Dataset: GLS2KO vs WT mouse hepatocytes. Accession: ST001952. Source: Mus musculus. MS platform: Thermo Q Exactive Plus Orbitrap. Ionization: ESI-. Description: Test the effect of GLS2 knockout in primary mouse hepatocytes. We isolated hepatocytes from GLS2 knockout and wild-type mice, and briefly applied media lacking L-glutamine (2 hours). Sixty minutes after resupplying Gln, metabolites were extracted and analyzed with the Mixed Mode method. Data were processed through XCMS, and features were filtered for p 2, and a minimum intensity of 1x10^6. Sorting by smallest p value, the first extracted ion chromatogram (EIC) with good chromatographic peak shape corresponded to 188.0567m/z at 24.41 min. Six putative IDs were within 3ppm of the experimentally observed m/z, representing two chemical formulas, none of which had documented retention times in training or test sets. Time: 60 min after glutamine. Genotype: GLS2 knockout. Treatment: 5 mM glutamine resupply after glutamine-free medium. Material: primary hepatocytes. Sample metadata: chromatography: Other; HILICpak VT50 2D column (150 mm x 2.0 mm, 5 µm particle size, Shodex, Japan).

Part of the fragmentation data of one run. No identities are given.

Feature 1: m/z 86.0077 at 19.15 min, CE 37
{"masses": [86.0079, 80.7526, 61.1246, 56.6303],
 "heights": [999, 610, 588, 603]}

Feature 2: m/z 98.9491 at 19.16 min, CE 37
{"masses": [98.9491, 82.9542],
 "heights": [999, 43]}

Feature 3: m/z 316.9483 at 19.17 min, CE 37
{"masses": [126.9050, 112.9858, 52.9485],
 "heights": [272, 999, 47]}

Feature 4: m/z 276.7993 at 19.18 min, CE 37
{"masses": [276.7995, 126.9051],
 "heights": [644, 999]}

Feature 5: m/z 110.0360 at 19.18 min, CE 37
{"masses": [110.0359, 72.4682, 72.4647, 56.2027],
 "heights": [658, 708, 999, 507]}

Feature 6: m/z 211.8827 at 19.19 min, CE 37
{"masses": [211.8833, 126.9049, 61.9881, 52.0246],
 "heights": [114, 999, 22, 21]}

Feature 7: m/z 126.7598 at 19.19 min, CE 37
{"masses": [127.0497, 126.9050],
 "heights": [9, 999]}

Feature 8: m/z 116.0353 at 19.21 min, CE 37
{"masses": [113.7095, 89.0146, 85.1436, 76.1457, 73.7906, 54.5453, 52.2350],
 "heights": [83, 999, 68, 71, 94, 80, 69]}

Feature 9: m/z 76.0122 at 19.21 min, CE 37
{"masses": [76.0121, 53.9970, 52.1499],
 "heights": [999, 115, 128]}

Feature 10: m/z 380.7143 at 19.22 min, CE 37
{"masses": [380.7148, 126.9049],
 "heights": [139, 999]}

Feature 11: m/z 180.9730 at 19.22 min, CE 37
{"masses": [112.9859, 100.6793, 72.2371, 63.2265, 57.6085],
 "heights": [999, 161, 331, 159, 180]}

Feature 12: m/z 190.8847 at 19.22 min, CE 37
{"masses": [190.8850, 174.8895, 112.8619, 94.8811],
 "heights": [999, 289, 26, 22]}

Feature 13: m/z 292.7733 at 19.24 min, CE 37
{"masses": [292.7735, 126.9051, 71.2828],
 "heights": [346, 999, 35]}

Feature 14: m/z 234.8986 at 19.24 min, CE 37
{"masses": [126.9048, 85.0043, 65.4658, 57.3196],
 "heights": [999, 383, 47, 56]}

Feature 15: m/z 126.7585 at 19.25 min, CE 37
{"masses": [126.9050],
 "heights": [999]}

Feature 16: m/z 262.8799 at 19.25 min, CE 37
{"masses": [194.8924, 192.5108, 188.7068, 129.2537, 126.9053, 78.2039, 72.7363, 64.6253],
 "heights": [200, 54, 48, 51, 999, 41, 79, 49]}

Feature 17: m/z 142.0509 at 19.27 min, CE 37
{"masses": [114.0849, 84.9626],
 "heights": [943, 999]}

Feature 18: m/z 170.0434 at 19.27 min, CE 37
{"masses": [168.4756, 137.7762, 133.4980, 102.0561, 88.7728, 61.3990, 61.2403, 53.2136],
 "heights": [53, 52, 47, 999, 45, 59, 47, 45]}

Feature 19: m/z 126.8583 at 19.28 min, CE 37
{"masses": [126.9051],
 "heights": [999]}

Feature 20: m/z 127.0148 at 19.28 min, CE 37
{"masses": [127.0492, 126.9051],
 "heights": [7, 999]}

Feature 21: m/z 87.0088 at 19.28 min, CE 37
{"masses": [87.2081, 86.2694],
 "heights": [999, 899]}

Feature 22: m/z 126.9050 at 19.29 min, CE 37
{"masses": [126.9051],
 "heights": [999]}

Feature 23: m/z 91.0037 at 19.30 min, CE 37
{"masses": [72.3545, 72.3513, 71.6022, 51.1008],
 "heights": [999, 663, 527, 514]}

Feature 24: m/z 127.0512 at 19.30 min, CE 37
{"masses": [127.0489, 126.9050],
 "heights": [8, 999]}

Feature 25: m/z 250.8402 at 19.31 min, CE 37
{"masses": [250.8406, 126.9047, 100.9460],
 "heights": [148, 117, 999]}

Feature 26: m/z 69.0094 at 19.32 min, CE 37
{"masses": [69.0094, 59.9828, 53.6410, 51.0065],
 "heights": [999, 30, 29, 65]}

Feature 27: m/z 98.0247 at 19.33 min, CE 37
{"masses": [98.0249, 88.1367, 77.9750, 68.8875, 56.2183, 56.1671],
 "heights": [999, 201, 394, 212, 190, 179]}

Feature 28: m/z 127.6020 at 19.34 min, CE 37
{"masses": [120.6176, 99.8054, 83.6247, 74.6312, 67.5685, 58.5748, 55.1305],
 "heights": [999, 993, 845, 931, 994, 974, 846]}

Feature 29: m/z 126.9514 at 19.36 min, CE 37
{"masses": [127.0511, 126.9051],
 "heights": [6, 999]}

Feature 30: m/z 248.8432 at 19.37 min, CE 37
{"masses": [248.8434, 126.9051, 112.9857, 98.9491],
 "heights": [152, 117, 55, 999]}

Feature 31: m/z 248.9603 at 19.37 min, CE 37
{"masses": [126.9049, 112.9856, 98.9489],
 "heights": [102, 70, 999]}

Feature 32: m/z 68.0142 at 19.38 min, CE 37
{"masses": [68.0142, 63.3015, 59.6478, 50.0033],
 "heights": [999, 23, 25, 902]}

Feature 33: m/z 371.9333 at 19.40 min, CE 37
{"masses": [126.9051],
 "heights": [999]}

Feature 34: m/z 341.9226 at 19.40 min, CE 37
{"masses": [159.1366, 126.9052, 65.2721],
 "heights": [20, 999, 21]}

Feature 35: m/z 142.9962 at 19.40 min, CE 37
{"masses": [106.3382, 102.4655, 87.5451, 80.6098, 75.4246, 75.0087],
 "heights": [82, 79, 86, 78, 81, 999]}

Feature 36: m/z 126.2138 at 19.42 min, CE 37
{"masses": [126.2120, 97.2528, 94.4654, 92.3614, 72.9058, 57.7802, 52.3325],
 "heights": [999, 244, 269, 210, 218, 239, 237]}

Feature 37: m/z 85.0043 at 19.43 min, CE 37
{"masses": [85.0045, 57.9933],
 "heights": [999, 68]}

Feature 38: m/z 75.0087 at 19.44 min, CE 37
{"masses": [75.0088, 72.9931],
 "heights": [999, 71]}

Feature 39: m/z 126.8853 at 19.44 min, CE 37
{"masses": [126.9050],
 "heights": [999]}

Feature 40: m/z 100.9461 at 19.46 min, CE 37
{"masses": [100.9461, 84.9511, 57.0344],
 "heights": [999, 34, 9]}

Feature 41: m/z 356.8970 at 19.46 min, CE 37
{"masses": [171.0507, 126.9051, 106.7562, 85.1514, 82.6665, 74.0016],
 "heights": [52, 999, 48, 60, 55, 50]}

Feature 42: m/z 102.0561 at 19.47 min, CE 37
{"masses": [102.0561, 94.1474, 83.6710, 57.8392],
 "heights": [999, 191, 233, 200]}

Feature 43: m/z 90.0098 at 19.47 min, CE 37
{"masses": [90.0096, 74.5359, 73.6387],
 "heights": [999, 166, 194]}

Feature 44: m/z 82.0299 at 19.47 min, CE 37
{"masses": [82.0299, 79.1165, 59.7856, 50.8433],
 "heights": [999, 570, 516, 455]}

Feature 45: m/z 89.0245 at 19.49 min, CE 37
{"masses": [89.0244, 71.2615, 64.9706],
 "heights": [999, 380, 75]}

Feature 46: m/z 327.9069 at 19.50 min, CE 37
{"masses": [126.9048],
 "heights": [999]}

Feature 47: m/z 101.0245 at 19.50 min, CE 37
{"masses": [84.9512],
 "heights": [999]}

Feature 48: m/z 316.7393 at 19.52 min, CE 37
{"masses": [316.7398, 126.9053, 112.9857, 97.6378, 73.7113, 72.3579, 61.6060, 52.1251],
 "heights": [999, 296, 482, 29, 30, 48, 27, 33]}

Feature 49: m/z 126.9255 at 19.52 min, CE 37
{"masses": [127.0488, 126.9051],
 "heights": [7, 999]}

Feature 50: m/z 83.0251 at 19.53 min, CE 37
{"masses": [83.0251, 72.3192, 60.8941, 59.6684, 51.2246],
 "heights": [999, 29, 18, 19, 26]}

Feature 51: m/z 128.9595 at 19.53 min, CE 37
{"masses": [72.5970],
 "heights": [999]}

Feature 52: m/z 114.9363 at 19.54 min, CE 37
{"masses": [114.9364, 109.3120, 105.4932, 80.5096, 73.0405, 52.2568],
 "heights": [999, 48, 38, 41, 62, 37]}

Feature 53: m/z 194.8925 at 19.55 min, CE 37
{"masses": [194.8923, 126.9051, 71.1041],
 "heights": [39, 999, 21]}

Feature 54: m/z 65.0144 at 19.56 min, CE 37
{"masses": [65.0144, 58.0455],
 "heights": [999, 6]}

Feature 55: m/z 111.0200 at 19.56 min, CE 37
{"masses": [111.0201, 69.1437, 64.0194],
 "heights": [999, 341, 478]}

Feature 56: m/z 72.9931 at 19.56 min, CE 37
{"masses": [72.9931],
 "heights": [999]}

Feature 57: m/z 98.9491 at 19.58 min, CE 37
{"masses": [98.9491, 82.9542],
 "heights": [999, 43]}

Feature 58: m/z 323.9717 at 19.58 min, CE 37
{"masses": [251.9485, 169.4449, 126.9050, 102.1936, 80.0386, 72.4878],
 "heights": [39, 33, 999, 34, 34, 62]}

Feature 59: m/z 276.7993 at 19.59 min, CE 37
{"masses": [276.7994, 126.9051],
 "heights": [846, 999]}

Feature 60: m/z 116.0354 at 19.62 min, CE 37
{"masses": [95.8650, 89.0146, 71.9857],
 "heights": [95, 999, 173]}

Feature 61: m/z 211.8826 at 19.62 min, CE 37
{"masses": [211.8820, 126.9051, 103.8767, 51.9453],
 "heights": [41, 999, 36, 24]}

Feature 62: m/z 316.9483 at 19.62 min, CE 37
{"masses": [244.1106, 126.9053, 112.9857],
 "heights": [72, 585, 999]}

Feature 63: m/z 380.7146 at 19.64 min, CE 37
{"masses": [380.7147, 126.9051],
 "heights": [109, 999]}

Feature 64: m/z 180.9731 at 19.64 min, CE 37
{"masses": [157.8315, 112.9857, 110.5637, 110.3626, 93.2774, 65.8407],
 "heights": [115, 999, 134, 120, 113, 111]}

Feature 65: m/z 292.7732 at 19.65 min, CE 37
{"masses": [292.7736, 126.9051],
 "heights": [384, 999]}

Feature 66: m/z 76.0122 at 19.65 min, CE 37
{"masses": [76.0120, 67.8290, 58.4046, 56.0325, 50.5778],
 "heights": [999, 126, 118, 122, 123]}

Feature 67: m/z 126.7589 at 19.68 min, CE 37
{"masses": [127.0494, 126.9051],
 "heights": [10, 999]}

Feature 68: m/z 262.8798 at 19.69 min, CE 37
{"masses": [248.4197, 194.8926, 177.7365, 174.6145, 168.5493, 126.9051, 74.3343, 72.6192, 66.6880, 65.2157],
 "heights": [65, 307, 61, 62, 62, 999, 52, 81, 63, 59]}

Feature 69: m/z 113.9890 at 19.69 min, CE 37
{"masses": [86.0404, 72.5496, 66.4689],
 "heights": [808, 999, 673]}

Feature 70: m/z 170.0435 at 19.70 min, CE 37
{"masses": [170.0471, 102.0561, 99.7107, 65.0394, 57.1612, 52.3389, 51.2237],
 "heights": [59, 999, 62, 49, 61, 67, 54]}

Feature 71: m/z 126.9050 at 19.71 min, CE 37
{"masses": [126.9050],
 "heights": [999]}

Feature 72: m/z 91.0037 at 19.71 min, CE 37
{"masses": [79.6132, 72.3565, 56.3084],
 "heights": [385, 999, 385]}

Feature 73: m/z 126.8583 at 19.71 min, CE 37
{"masses": [127.0513, 126.9049],
 "heights": [6, 999]}

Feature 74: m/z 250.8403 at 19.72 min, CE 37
{"masses": [250.8407, 126.9051, 100.9461],
 "heights": [191, 106, 999]}

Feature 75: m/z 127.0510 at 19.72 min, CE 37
{"masses": [127.0491, 126.9051],
 "heights": [5, 999]}

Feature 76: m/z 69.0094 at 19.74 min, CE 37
{"masses": [69.0094, 63.5726, 51.0065],
 "heights": [999, 26, 41]}

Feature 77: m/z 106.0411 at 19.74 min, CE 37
{"masses": [106.0410, 71.4913, 71.4879, 67.2127, 65.0143],
 "heights": [999, 88, 64, 33, 195]}

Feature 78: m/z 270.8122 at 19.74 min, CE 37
{"masses": [270.8128, 126.9051],
 "heights": [48, 999]}

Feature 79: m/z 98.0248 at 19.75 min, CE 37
{"masses": [98.0247, 85.7515, 73.6263, 73.0396, 72.1062, 66.7717],
 "heights": [999, 461, 401, 358, 694, 482]}

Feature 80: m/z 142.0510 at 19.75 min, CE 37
{"masses": [125.0541, 107.0445, 73.9329],
 "heights": [860, 999, 910]}

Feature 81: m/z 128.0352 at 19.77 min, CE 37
{"masses": [128.0353, 76.7436, 71.7045, 71.7011, 65.5972, 65.5397, 63.1265, 62.3063, 60.1749],
 "heights": [999, 106, 239, 257, 111, 103, 107, 99, 113]}

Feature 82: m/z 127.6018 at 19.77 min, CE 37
{"masses": [103.8408],
 "heights": [999]}

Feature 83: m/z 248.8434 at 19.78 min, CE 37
{"masses": [248.8433, 126.9049, 112.9857, 98.9490],
 "heights": [190, 102, 52, 999]}

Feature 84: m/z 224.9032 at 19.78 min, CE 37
{"masses": [224.9040, 126.9050],
 "heights": [26, 999]}

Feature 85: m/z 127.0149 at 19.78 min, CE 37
{"masses": [127.0514, 126.9050],
 "heights": [7, 999]}

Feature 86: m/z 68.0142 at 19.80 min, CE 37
{"masses": [68.0142, 50.0033],
 "heights": [999, 813]}

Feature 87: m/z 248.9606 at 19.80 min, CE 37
{"masses": [126.9051, 112.9857, 98.9491],
 "heights": [97, 75, 999]}

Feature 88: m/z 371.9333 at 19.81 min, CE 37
{"masses": [126.9051],
 "heights": [999]}

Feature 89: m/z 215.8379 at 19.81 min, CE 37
{"masses": [215.8377, 126.9050, 101.0551, 86.9240],
 "heights": [999, 401, 20, 23]}

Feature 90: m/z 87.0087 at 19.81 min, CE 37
{"masses": [87.0089, 55.1075, 50.4230],
 "heights": [999, 756, 814]}

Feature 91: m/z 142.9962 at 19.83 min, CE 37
{"masses": [92.0123, 75.0088, 59.9181],
 "heights": [81, 999, 81]}
